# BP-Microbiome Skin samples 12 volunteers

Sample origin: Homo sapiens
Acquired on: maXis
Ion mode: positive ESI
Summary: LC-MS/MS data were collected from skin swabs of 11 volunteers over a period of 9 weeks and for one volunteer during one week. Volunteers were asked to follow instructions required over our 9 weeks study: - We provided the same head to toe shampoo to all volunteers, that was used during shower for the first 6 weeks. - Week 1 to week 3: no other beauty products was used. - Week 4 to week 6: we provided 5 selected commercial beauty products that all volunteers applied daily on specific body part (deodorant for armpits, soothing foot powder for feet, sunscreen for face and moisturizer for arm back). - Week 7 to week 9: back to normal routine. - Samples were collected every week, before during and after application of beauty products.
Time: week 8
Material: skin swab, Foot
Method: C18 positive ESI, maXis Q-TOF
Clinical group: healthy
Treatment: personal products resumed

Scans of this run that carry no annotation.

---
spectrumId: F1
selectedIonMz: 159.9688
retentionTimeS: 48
peak_list:
  97.967: 30
  99.079: 16
  100.076: 27
  102.967: 25
  113.963: 100
  131.972: 32
  137.982: 19
  140.005: 24
  141.961: 23
  149.983: 21
  156.079: 13
  159.967: 52

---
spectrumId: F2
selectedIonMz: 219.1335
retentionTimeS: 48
peak_list:
  95.062: 41
  110.071: 31
  132.100: 47
  135.157: 19
  173.130: 37
  174.129: 24
  175.088: 27
  176.033: 27
  176.120: 76
  181.938: 27
  219.137: 100

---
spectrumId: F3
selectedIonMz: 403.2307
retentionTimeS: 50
peak_list:
  159.091: 47
  159.108: 32
  175.127: 71
  220.111: 35
  237.041: 31
  248.125: 37
  249.034: 33
  257.159: 31
  272.026: 37
  275.169: 28
  283.120: 40
  298.050: 39
  304.894: 27
  307.971: 35
  318.898: 33
  339.044: 40
  347.049: 28
  355.222: 30
  359.883: 30
  369.105: 29
  386.175: 31
  403.225: 100

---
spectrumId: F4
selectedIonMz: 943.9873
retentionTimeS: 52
peak_list:
  179.080: 33
  279.084: 35
  323.083: 4
  379.935: 41
  379.974: 28
  394.992: 12
  511.991: 31
  589.682: 26
  641.237: 34
  642.240: 32
  673.942: 32
  711.109: 19
  733.042: 21
  751.908: 41
  756.172: 27
  777.647: 40
  779.405: 30
  784.971: 31
  803.503: 10
  871.097: 39
  924.020: 9
  943.988: 100

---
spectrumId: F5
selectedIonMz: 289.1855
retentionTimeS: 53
peak_list:
  86.097: 45
  95.027: 50
  130.064: 42
  132.101: 51
  137.091: 57
  137.138: 29
  141.992: 49
  143.115: 44
  150.139: 67
  189.124: 48
  201.127: 33
  209.127: 100
  210.928: 44
  256.044: 44
  271.033: 27
  272.159: 56
  284.923: 38
  287.189: 38

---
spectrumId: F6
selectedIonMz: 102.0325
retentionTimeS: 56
peak_list:
  88.020: 57
  90.522: 54
  95.442: 4
  97.029: 100
  99.528: 49

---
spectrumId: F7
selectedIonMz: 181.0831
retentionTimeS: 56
peak_list:
  95.085: 34
  97.970: 33
  113.962: 32
  118.118: 33
  129.097: 29
  130.963: 35
  139.967: 30
  141.956: 29
  142.028: 8
  157.972: 23
  158.973: 30
  159.967: 100
  163.939: 29
  165.107: 25
  167.972: 24
  169.822: 14
  177.982: 58

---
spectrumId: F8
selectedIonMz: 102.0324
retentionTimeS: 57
peak_list:
  79.014: 28
  88.021: 100
  97.027: 42

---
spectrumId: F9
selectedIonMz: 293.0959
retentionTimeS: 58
peak_list:
  94.984: 45
  114.050: 33
  120.083: 49
  132.064: 100
  160.061: 66
  196.126: 39
  231.096: 21
  231.888: 34
  235.889: 47
  238.977: 25
  247.916: 30
  256.895: 37
  276.117: 10
  277.099: 39
  293.094: 90

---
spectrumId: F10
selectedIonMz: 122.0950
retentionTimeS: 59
peak_list:
  79.015: 32
  84.962: 8
  88.022: 18
  90.931: 4
  91.031: 24
  97.029: 20
  99.977: 6
  101.048: 5
  102.975: 19
  105.004: 9
  105.069: 100
  106.082: 18
  111.038: 43
  122.094: 41

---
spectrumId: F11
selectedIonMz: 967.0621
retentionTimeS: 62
peak_list:
  322.062: 48
  339.883: 31
  358.986: 32
  363.001: 29
  405.748: 37
  424.872: 27
  469.038: 34
  496.156: 37
  545.266: 28
  561.926: 28
  565.948: 31
  636.128: 28
  705.047: 37
  721.932: 44
  733.290: 25
  748.337: 47
  789.972: 31
  798.216: 40
  800.312: 27
  822.886: 41
  922.007: 100
  923.018: 27

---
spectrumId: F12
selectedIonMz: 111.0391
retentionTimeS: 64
peak_list:
  87.003: 100
  88.025: 89
  90.006: 96
  91.026: 23
  96.008: 99
  99.013: 88
  99.858: 16

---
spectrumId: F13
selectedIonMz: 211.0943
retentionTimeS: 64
peak_list:
  105.067: 100
  127.964: 4
  147.117: 21
  149.061: 40
  150.063: 39
  151.095: 25
  162.003: 22
  168.076: 25
  175.093: 41
  176.097: 41
  195.036: 34
  195.129: 17

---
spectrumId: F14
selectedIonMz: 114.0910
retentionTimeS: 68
peak_list:
  114.050: 9
  114.090: 100
  114.104: 42
  114.276: 12

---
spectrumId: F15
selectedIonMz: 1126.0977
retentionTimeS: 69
peak_list:
  81.888: 17
  159.094: 25
  170.061: 19
  188.070: 67
  205.099: 100
  205.236: 19
  205.261: 18
  206.101: 52
  485.204: 19
  500.829: 18
  508.515: 25
  540.948: 25
  589.040: 19
  789.993: 36
  922.008: 78
  929.939: 30
  935.039: 23
  944.992: 34
  991.400: 22
  1009.268: 26
  1066.928: 27
  1105.074: 18

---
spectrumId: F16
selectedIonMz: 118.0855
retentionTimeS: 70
peak_list:
  91.050: 19
  118.085: 100

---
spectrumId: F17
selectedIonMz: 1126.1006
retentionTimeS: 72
peak_list:
  181.104: 21
  188.070: 48
  189.066: 18
  201.121: 26
  205.095: 100
  206.096: 66
  207.088: 25
  371.857: 17
  675.977: 21
  677.984: 18
  770.054: 24
  790.060: 17
  817.618: 26
  819.569: 19
  921.987: 46
  922.031: 31
  922.129: 17
  925.041: 20
  944.012: 26
  962.858: 16
  1019.455: 18
  1051.858: 16

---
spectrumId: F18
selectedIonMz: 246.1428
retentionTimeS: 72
peak_list:
  89.019: 4
  99.047: 39
  130.050: 51
  132.105: 49
  155.117: 22
  175.114: 32
  183.009: 34
  183.111: 40
  185.156: 36
  188.072: 37
  192.123: 35
  199.133: 29
  205.099: 24
  213.116: 43
  228.002: 35
  229.119: 100
  229.199: 12
  232.943: 8
  240.131: 42
  246.144: 52

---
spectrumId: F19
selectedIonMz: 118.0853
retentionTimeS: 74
peak_list:
  82.944: 13
  92.022: 17
  98.952: 18
  118.084: 100

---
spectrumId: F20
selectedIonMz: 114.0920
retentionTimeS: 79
peak_list:
  113.116: 41
  114.044: 28
  114.070: 24
  114.089: 100

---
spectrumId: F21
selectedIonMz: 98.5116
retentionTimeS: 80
peak_list:
  88.022: 69
  89.026: 100
  96.010: 60

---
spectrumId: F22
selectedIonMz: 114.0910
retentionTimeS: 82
peak_list:
  96.961: 29
  114.089: 100

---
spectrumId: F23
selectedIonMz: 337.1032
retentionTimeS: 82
peak_list:
  101.061: 28
  110.063: 45
  115.044: 41
  183.106: 100
  214.133: 54
  217.099: 37
  223.100: 23
  232.046: 54
  232.973: 12
  272.879: 42
  281.237: 50
  318.189: 31
  320.153: 43
  325.199: 35
  328.167: 23
  335.114: 30
  335.248: 20
  337.100: 75

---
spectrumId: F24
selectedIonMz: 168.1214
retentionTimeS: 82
peak_list:
  109.031: 63
  116.967: 50
  121.971: 53
  133.058: 65
  139.979: 100
  151.078: 58
  151.097: 83

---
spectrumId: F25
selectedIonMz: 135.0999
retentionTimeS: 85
peak_list:
  89.064: 72
  110.970: 38
  113.059: 57
  116.969: 100
  135.101: 88

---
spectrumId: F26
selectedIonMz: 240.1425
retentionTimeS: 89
peak_list:
  163.075: 100
  187.144: 43
  199.169: 55
  222.949: 12
  223.100: 59

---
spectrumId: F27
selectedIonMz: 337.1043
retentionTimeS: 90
peak_list:
  98.033: 48
  120.079: 56
  120.116: 14
  145.050: 55
  146.017: 52
  147.891: 59
  151.097: 38
  166.048: 30
  166.089: 54
  215.082: 22
  223.103: 45
  235.111: 22
  243.041: 46
  262.114: 15
  275.074: 34
  293.169: 41
  294.225: 28
  311.059: 32
  319.122: 46
  319.278: 86
  335.161: 46
  337.100: 100

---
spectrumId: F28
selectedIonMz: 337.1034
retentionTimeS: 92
peak_list:
  120.079: 40
  132.064: 26
  137.057: 9
  166.084: 32
  167.087: 27
  172.076: 23
  205.093: 39
  206.097: 31
  223.109: 26
  224.179: 43
  229.012: 18
  235.053: 19
  282.051: 4
  319.183: 7
  319.286: 17
  329.161: 40
  329.194: 20
  332.075: 34
  337.102: 100

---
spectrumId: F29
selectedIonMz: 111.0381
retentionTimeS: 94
peak_list:
  77.996: 11
  87.003: 100
  88.021: 53
  89.935: 23
  90.946: 27
  93.045: 27
  96.010: 43
  98.009: 18
  99.015: 59
  108.018: 32
  109.035: 33

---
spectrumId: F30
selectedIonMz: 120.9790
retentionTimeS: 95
peak_list:
  84.958: 29
  88.018: 42
  97.030: 100
  105.072: 34
  111.039: 49
  120.978: 36

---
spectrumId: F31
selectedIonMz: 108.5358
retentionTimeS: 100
peak_list:
  77.996: 17
  87.003: 19
  97.516: 56
  98.511: 100

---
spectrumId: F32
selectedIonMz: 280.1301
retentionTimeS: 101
peak_list:
  149.023: 27
  150.027: 30
  166.085: 100
  195.881: 5
  203.114: 31
  221.080: 43
  223.103: 46
  235.108: 34
  235.200: 17
  241.022: 33
  243.178: 24
  278.181: 33
  280.131: 36

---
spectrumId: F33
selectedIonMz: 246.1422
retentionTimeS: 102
peak_list:
  86.093: 43
  111.116: 53
  118.083: 42
  126.084: 42
  151.083: 36
  161.126: 35
  161.166: 5
  172.081: 36
  183.111: 78
  184.121: 63
  188.072: 42
  189.074: 31
  206.014: 59
  209.156: 43
  217.074: 53
  229.119: 100
  229.184: 37
  229.217: 58
  230.124: 30
  231.090: 27

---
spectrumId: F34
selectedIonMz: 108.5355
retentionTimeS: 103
peak_list:
  86.006: 71
  87.003: 74
  96.010: 86
  98.015: 100

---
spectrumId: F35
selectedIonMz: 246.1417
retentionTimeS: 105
peak_list:
  118.088: 77
  140.106: 41
  146.060: 23
  150.088: 35
  155.127: 15
  160.962: 31
  183.110: 100
  183.173: 29
  188.071: 73
  205.099: 26
  211.133: 42
  227.937: 14
  229.117: 62
  230.118: 24
  232.082: 36

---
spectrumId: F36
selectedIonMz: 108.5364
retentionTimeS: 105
peak_list:
  87.003: 100
  89.965: 57
  90.948: 51
  92.045: 48

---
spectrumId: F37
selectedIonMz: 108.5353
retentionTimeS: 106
peak_list:
  81.935: 23
  87.001: 22
  96.008: 16
  97.516: 33
  98.511: 100
  98.591: 10

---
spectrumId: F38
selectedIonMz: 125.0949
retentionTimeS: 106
peak_list:
  83.047: 59
  88.934: 50
  106.990: 57
  125.098: 100

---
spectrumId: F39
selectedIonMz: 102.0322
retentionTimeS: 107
peak_list:
  79.016: 49
  85.100: 54
  97.026: 100

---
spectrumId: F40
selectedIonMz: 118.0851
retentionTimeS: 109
peak_list:
  79.559: 33
  80.923: 19
  88.528: 15
  91.214: 22
  92.142: 3
  104.086: 30
  113.650: 26
  118.084: 100

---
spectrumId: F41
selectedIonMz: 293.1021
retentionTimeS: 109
peak_list:
  86.095: 38
  101.058: 30
  119.083: 32
  120.088: 41
  123.045: 24
  129.100: 34
  132.069: 62
  153.096: 34
  157.897: 27
  160.059: 31
  160.076: 38
  165.094: 29
  166.082: 38
  191.023: 22
  200.001: 29
  241.155: 36
  246.116: 20
  247.109: 25
  251.917: 18
  271.184: 41
  276.127: 22
  293.105: 100

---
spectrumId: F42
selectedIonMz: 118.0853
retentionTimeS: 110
peak_list:
  85.879: 3
  118.086: 100

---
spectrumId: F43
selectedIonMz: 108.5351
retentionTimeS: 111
peak_list:
  87.002: 100
  89.963: 82
  90.950: 65
  98.946: 24

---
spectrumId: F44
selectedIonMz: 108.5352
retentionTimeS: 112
peak_list:
  87.005: 100
  90.948: 67
  96.008: 85
  107.018: 79

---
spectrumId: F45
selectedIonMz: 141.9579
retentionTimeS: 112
peak_list:
  93.051: 70
  96.057: 87
  97.063: 100
  102.027: 24
  106.959: 52
  118.964: 87
  125.095: 70

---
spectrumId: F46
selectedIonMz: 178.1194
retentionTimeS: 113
peak_list:
  93.989: 51
  97.069: 67
  99.081: 47
  105.027: 27
  107.057: 5
  115.040: 52
  123.051: 54
  125.095: 40
  131.975: 23
  133.064: 39
  142.097: 100
  146.960: 39
  152.040: 29
  159.965: 87

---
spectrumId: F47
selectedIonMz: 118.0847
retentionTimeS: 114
peak_list:
  107.861: 2
  118.085: 100

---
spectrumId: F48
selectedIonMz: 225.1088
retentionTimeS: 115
peak_list:
  103.086: 23
  141.957: 23
  142.894: 32
  159.969: 46
  160.971: 31
  177.053: 23
  177.977: 59
  179.098: 22
  181.121: 32
  182.985: 31
  183.978: 39
  184.986: 34
  185.987: 25
  191.070: 44
  206.974: 36
  225.110: 100

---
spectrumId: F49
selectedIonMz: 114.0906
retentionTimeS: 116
peak_list:
  81.134: 11
  97.061: 8
  114.089: 100

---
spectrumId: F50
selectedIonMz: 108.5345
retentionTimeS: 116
peak_list:
  87.003: 100
  90.945: 43
  99.014: 89
  100.118: 40

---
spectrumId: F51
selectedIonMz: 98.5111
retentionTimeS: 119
peak_list:
  79.017: 54
  87.001: 100
  88.023: 65
  96.005: 58

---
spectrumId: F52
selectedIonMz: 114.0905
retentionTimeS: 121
peak_list:
  114.063: 46
  114.090: 100

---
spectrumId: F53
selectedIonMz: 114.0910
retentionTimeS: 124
peak_list:
  96.959: 52
  98.774: 17
  102.512: 51
  109.155: 24
  114.087: 100

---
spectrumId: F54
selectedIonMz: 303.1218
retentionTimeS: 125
peak_list:
  104.049: 40
  120.081: 43
  137.057: 100
  138.059: 53
  141.089: 70
  156.074: 42
  175.146: 52
  176.057: 40
  181.064: 53
  184.105: 38
  199.071: 51
  203.068: 47
  213.125: 50
  226.124: 41
  232.988: 49
  251.157: 34
  253.171: 44
  263.978: 42
  273.106: 95
  280.161: 43
  285.168: 33
  301.106: 48

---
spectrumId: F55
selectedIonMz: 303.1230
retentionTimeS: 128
peak_list:
  77.871: 16
  115.049: 13
  115.927: 20
  120.083: 17
  123.115: 17
  129.102: 12
  137.058: 100
  137.093: 19
  181.049: 10
  184.070: 13
  188.078: 16
  193.125: 18
  199.178: 15
  202.964: 14
  220.141: 15
  222.083: 14
  223.092: 14
  226.092: 18
  241.086: 13
  273.109: 17
  286.072: 17
  292.683: 13

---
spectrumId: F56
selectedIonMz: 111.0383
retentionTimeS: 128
peak_list:
  87.004: 100
  96.004: 67
  99.014: 71

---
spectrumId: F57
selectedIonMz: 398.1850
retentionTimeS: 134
peak_list:
  116.076: 43
  156.072: 36
  165.059: 33
  167.071: 100
  191.064: 38
  214.124: 32
  218.061: 35
  246.073: 41
  295.181: 41
  335.045: 32
  338.196: 36
  343.168: 38
  345.133: 52
  351.083: 42
  351.120: 52
  352.184: 56
  369.117: 31
  375.230: 55
  379.103: 32
  381.246: 32
  390.941: 36
  392.740: 42

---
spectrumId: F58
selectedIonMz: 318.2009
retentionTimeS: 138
peak_list:
  103.070: 17
  123.082: 19
  151.080: 16
  159.112: 100
  159.138: 18
  179.064: 16
  182.060: 16
  187.107: 45
  189.050: 16
  192.140: 16
  194.052: 16
  197.078: 16
  209.088: 31
  221.081: 17
  228.096: 18
  263.087: 34
  280.814: 21
  281.104: 21
  282.075: 23
  299.294: 18
  316.214: 18
  318.205: 24

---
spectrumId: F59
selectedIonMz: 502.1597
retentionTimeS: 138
peak_list:
  116.070: 24
  136.076: 26
  137.060: 44
  201.071: 29
  205.065: 25
  210.155: 30
  216.098: 24
  233.149: 29
  262.156: 24
  265.136: 24
  266.088: 24
  326.186: 25
  343.916: 31
  402.164: 27
  421.127: 27
  439.681: 30
  457.150: 27
  464.190: 28
  474.860: 32
  483.284: 26
  486.129: 26
  502.163: 100

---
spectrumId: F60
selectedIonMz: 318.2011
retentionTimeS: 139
peak_list:
  123.042: 20
  146.890: 20
  159.112: 100
  161.118: 24
  167.075: 23
  169.053: 19
  184.067: 20
  186.063: 21
  187.108: 84
  192.074: 21
  194.055: 20
  197.081: 46
  201.121: 19
  205.045: 18
  209.083: 53
  209.769: 25
  223.094: 28
  227.092: 48
  236.073: 22
  244.087: 24
  263.108: 33
  283.161: 23

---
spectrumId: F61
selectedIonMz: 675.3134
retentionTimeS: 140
peak_list:
  83.897: 35
  147.078: 30
  201.123: 65
  213.113: 34
  229.114: 27
  241.102: 26
  274.125: 26
  280.131: 29
  283.157: 27
  297.135: 28
  321.128: 26
  325.170: 30
  340.177: 33
  365.110: 27
  390.132: 38
  396.724: 32
  415.184: 46
  436.216: 26
  528.273: 33
  553.283: 26
  654.113: 31
  675.317: 100

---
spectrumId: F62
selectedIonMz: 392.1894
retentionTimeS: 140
peak_list:
  105.057: 45
  110.069: 49
  131.127: 37
  132.062: 45
  149.022: 65
  167.070: 100
  168.073: 45
  188.070: 69
  192.074: 52
  201.132: 39
  205.105: 40
  206.097: 39
  209.069: 62
  211.123: 40
  213.084: 34
  213.115: 77
  245.048: 58
  282.121: 38
  309.130: 33
  333.177: 39
  347.105: 53
  357.365: 45

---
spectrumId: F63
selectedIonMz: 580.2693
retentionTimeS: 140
peak_list:
  115.050: 46
  120.079: 49
  125.050: 53
  126.062: 44
  127.097: 53
  176.078: 46
  199.102: 45
  240.125: 45
  247.869: 46
  258.164: 46
  258.989: 50
  271.135: 44
  293.132: 44
  327.048: 45
  398.183: 53
  403.133: 45
  415.022: 50
  417.200: 45
  455.146: 52
  531.195: 58
  577.317: 44
  580.276: 100
